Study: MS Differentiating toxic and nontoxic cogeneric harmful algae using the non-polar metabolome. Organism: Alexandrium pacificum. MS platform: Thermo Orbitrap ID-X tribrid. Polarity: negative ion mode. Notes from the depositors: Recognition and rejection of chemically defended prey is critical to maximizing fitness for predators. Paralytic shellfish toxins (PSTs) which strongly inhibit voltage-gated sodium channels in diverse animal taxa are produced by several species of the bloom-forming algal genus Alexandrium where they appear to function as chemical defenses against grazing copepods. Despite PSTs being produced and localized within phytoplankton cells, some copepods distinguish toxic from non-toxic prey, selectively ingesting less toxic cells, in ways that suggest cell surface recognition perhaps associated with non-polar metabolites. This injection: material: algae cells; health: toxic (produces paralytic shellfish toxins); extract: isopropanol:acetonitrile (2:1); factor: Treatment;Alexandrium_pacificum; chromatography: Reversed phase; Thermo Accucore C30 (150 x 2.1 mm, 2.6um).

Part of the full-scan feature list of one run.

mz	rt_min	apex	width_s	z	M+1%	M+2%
709.564	4.69	1.4e5	8	-	-	-
656.502	4.69	1.1e5	5	-	-	-
1252.044	4.70	5.3e5	3	1	85	42
1311.081	4.70	2.7e5	3	1	83	43
1214.025	4.70	2.2e5	4	1	77	-
1074.621	4.70	2.1e5	4	1	71	29
760.504	4.70	2.1e5	4	-	-	-
745.536	4.70	1.7e5	7	-	-	-
751.693	4.70	1.3e5	7	-	-	-
743.532	4.70	1.1e5	6	-	-	-
674.517	4.71	4.6e5	4	1	40	29
677.515	4.71	3.2e5	4	1	42	-
1337.097	4.71	1.6e5	3	1	84	-
703.527	4.71	1.5e5	4	1	44	-
673.521	4.71	1.5e5	5	-	-	-
800.545	4.71	1.2e5	4	1	64	-
669.436	4.71	3.8e5	5	1	32	-
566.478	4.71	2.3e5	4	-	-	-
754.563	4.71	2.0e5	6	1	58	-
1110.965	4.71	1.9e5	4	1	68	-
603.511	4.71	1.7e5	4	-	-	-
1123.879	4.71	1.1e5	3	1	92	-
676.552	4.71	1.0e5	3	-	-	-
1097.879	4.72	3.7e5	3	1	61	26
1366.061	4.72	2.0e5	4	-	-	-
951.513	4.72	1.2e5	6	1	55	-
682.518	4.72	1.2e5	3	1	62	-
704.547	4.73	3.1e5	5	1	43	-
844.595	4.73	2.2e5	2	1	68	-
1365.057	4.73	1.4e5	4	-	-	-
646.472	4.74	5.3e5	5	1	35	-
507.443	4.74	2.0e5	4	1	30	-
959.913	4.74	1.9e5	4	1	75	-
937.611	4.74	1.8e5	5	1	60	-
871.609	4.74	1.2e5	4	1	58	-
829.521	4.75	2.8e5	5	1	43	-
514.460	4.75	1.7e5	8	-	-	-
1173.911	4.75	1.2e5	3	1	77	-
515.463	4.75	9.7e4	5	-	-	-
173.436	4.76	1.5e5	5	-	-	-
1249.942	4.77	1.4e5	6	1	97	-
924.658	4.78	6.0e5	5	1	65	19
699.476	4.78	6.0e5	6	1	60	36
611.446	4.78	5.6e5	7	1	39	-
856.541	4.78	1.8e5	6	1	39	-
523.474	4.78	1.3e5	8	-	-	-
1007.612	4.78	1.3e5	6	1	59	-
789.529	4.78	1.1e5	6	-	-	-
1240.021	4.78	1.0e5	3	1	74	-
654.531	4.79	3.2e5	6	1	40	-
686.477	4.79	2.4e5	5	1	41	35
867.545	4.79	1.5e5	7	1	57	-
963.626	4.79	1.4e5	5	1	64	-
923.525	4.79	1.2e5	6	1	63	-
715.515	4.79	1.0e5	4	-	-	-
814.560	4.79	9.8e4	7	-	-	-
752.515	4.80	5.7e5	6	-	-	-
633.473	4.80	3.1e5	5	1	43	-
627.464	4.80	3.0e5	5	1	39	-
565.456	4.80	2.5e5	6	1	28	-
567.510	4.80	2.0e5	4	1	29	-
1085.945	4.80	1.8e5	4	1	75	-
823.482	4.80	1.8e5	7	-	-	-
853.620	4.80	1.4e5	4	1	60	-
563.504	4.80	1.0e5	8	-	-	-
917.544	4.80	9.9e4	5	1	53	-
684.524	4.81	5.2e5	9	1	50	10
855.537	4.81	4.9e5	5	-	-	-
975.955	4.81	4.3e5	3	1	62	26
745.468	4.81	2.4e5	6	1	57	-
1124.661	4.81	2.0e5	4	1	67	-
841.657	4.81	1.7e5	8	1	66	-
1325.974	4.81	1.5e5	5	1	91	40
672.488	4.81	1.3e5	4	1	41	-
821.500	4.81	1.3e5	5	1	43	-
769.547	4.82	3.0e5	6	1	38	29
979.667	4.83	2.0e5	4	1	71	-
830.592	4.83	2.0e5	6	1	54	-
663.629	4.83	2.0e5	6	1	38	-
844.571	4.83	1.7e5	5	1	70	-
693.640	4.83	1.1e5	6	1	59	-
636.521	4.83	4.7e5	5	1	40	-
689.500	4.83	2.5e5	7	1	56	-
661.614	4.83	2.0e5	6	1	61	-
820.317	4.83	1.5e5	4	-	-	-
679.624	4.83	1.5e5	9	-	-	-
513.457	4.83	1.4e5	4	-	-	-
1275.959	4.83	1.4e5	4	1	95	51
649.460	4.83	1.3e5	4	-	-	-
1111.961	4.83	1.2e5	4	-	-	-
549.490	4.83	1.1e5	6	-	-	-
1001.971	4.83	1.1e5	2	-	-	-
889.545	4.83	1.0e5	12	1	69	-
797.521	4.83	1.0e5	3	1	56	-
659.489	4.84	4.2e5	4	1	51	-
581.457	4.84	3.5e5	4	1	34	-
842.555	4.84	2.6e5	4	1	38	-
637.461	4.84	1.8e5	4	1	39	-
779.547	4.84	1.6e5	4	1	54	-
705.640	4.84	9.8e4	7	1	53	-
872.626	4.85	1.6e5	4	1	53	-
677.515	4.86	2.6e5	4	1	50	-
771.484	4.86	2.4e5	6	1	52	-
1301.974	4.86	1.2e5	4	1	57	-
729.531	4.87	4.5e5	5	1	52	12
903.582	4.88	4.8e5	4	1	58	20
825.565	4.88	1.8e5	6	1	55	-
785.536	4.88	1.4e5	7	1	56	-
845.688	4.89	2.5e5	7	1	65	19
829.543	4.89	2.3e5	4	1	45	-
838.604	4.90	1.1e5	5	-	-	-
788.552	4.92	1.7e5	2	-	-	-
775.507	4.92	1.5e5	6	1	71	35
856.571	4.92	1.0e5	6	-	-	-
606.510	4.93	1.8e5	5	-	-	-
995.665	4.93	1.2e5	11	1	69	-
159.975	4.94	3.1e5	7	-	-	-
715.496	4.94	1.4e5	6	-	-	-
810.276	4.95	4.0e5	5	1	41	-
624.520	4.95	3.5e5	4	1	42	-
991.631	4.95	3.3e5	9	1	70	-
765.483	4.95	1.9e5	3	-	-	-
622.505	4.95	1.6e5	4	1	34	-
156.981	4.95	1.3e5	6	-	-	-
614.492	4.95	1.2e5	4	-	-	-
721.468	4.95	1.7e5	7	1	46	-
1107.703	4.95	1.6e5	6	1	52	-
1201.942	4.95	1.6e5	3	1	76	-
960.678	4.95	9.9e4	4	-	-	-
627.465	4.96	2.9e5	5	1	35	-
666.531	4.96	1.6e5	6	1	47	-
170.833	4.96	1.6e5	7	-	-	-
609.473	4.96	1.4e5	4	1	33	-
740.519	4.96	1.1e5	11	-	-	-
652.484	4.97	5.4e5	5	1	19	-
699.476	4.98	4.0e5	6	1	52	29
756.579	4.98	1.3e5	5	1	61	-
673.460	4.99	2.0e5	5	1	60	-
843.672	4.99	1.9e5	7	-	-	-
870.548	4.99	1.8e5	4	1	50	-
830.637	4.99	1.4e5	4	1	61	-
692.547	4.99	1.3e5	4	-	-	-
709.505	5.00	5.1e5	6	1	48	11
855.537	5.00	4.1e5	6	1	54	17
683.489	5.00	2.4e5	7	1	45	-
703.563	5.00	1.9e5	4	1	67	-
792.656	5.00	1.8e5	5	-	-	-
654.531	5.00	1.4e5	4	-	-	-
695.558	5.00	1.1e5	4	-	-	-
860.647	5.00	1.0e5	5	-	-	-
923.525	5.01	1.5e5	5	1	49	-
823.483	5.02	1.7e5	6	1	52	-
844.676	5.02	9.7e4	8	-	-	-
726.500	5.03	2.7e5	7	-	-	-
752.516	5.04	3.4e5	4	-	-	-
955.667	5.04	3.1e5	5	1	72	22
606.510	5.04	2.0e5	6	1	41	-
563.504	5.04	1.3e5	8	1	54	-
674.536	5.04	1.2e5	9	-	-	-
745.573	5.04	9.9e4	5	-	-	-
739.516	5.05	2.2e5	11	-	-	-
355.019	5.05	1.5e5	23	-	-	-
1045.681	5.05	1.3e5	10	-	-	-
1149.366	5.05	1.3e5	4	1	54	-
795.484	5.05	1.2e5	5	1	44	-
663.630	5.05	1.1e5	9	1	49	-
814.561	5.06	2.8e5	5	1	40	-
706.563	5.06	2.3e5	5	1	48	-
622.586	5.06	2.0e5	10	-	-	-
771.589	5.06	1.8e5	6	-	-	-
988.710	5.06	1.6e5	6	1	56	-
1326.977	5.06	1.5e5	3	-	-	-
999.535	5.06	1.4e5	7	1	84	-
661.614	5.06	1.3e5	10	-	-	-
747.589	5.06	1.2e5	5	1	50	-
523.474	5.06	9.7e4	16	-	-	-
659.489	5.07	5.9e5	4	-	-	-
248.961	5.07	3.0e5	11	-	-	-
651.568	5.07	1.0e5	5	-	-	-
649.460	5.07	1.6e5	3	-	-	-
771.484	5.08	5.0e5	6	1	50	-
1301.974	5.08	3.3e5	4	1	71	30
655.515	5.08	3.3e5	4	1	43	-
681.531	5.08	3.3e5	4	1	41	-
770.487	5.08	1.5e5	6	-	-	-
1327.975	5.08	1.2e5	4	1	74	-
1274.985	5.08	1.1e5	3	-	-	-
757.562	5.08	9.9e4	7	1	54	-
716.524	5.09	2.9e5	7	1	48	-
635.598	5.09	2.8e5	6	1	40	-
677.584	5.09	2.7e5	6	1	39	-
773.467	5.09	1.2e5	6	-	-	-
772.593	5.09	9.7e4	7	-	-	-
1005.683	5.10	5.0e5	4	1	73	31
818.592	5.10	2.4e5	6	1	56	-
605.587	5.10	2.3e5	4	1	39	-
698.540	5.10	1.7e5	5	1	62	-
651.520	5.10	1.6e5	4	1	45	-
397.889	5.10	9.7e4	8	-	-	-
801.565	5.11	6.4e5	5	1	52	14
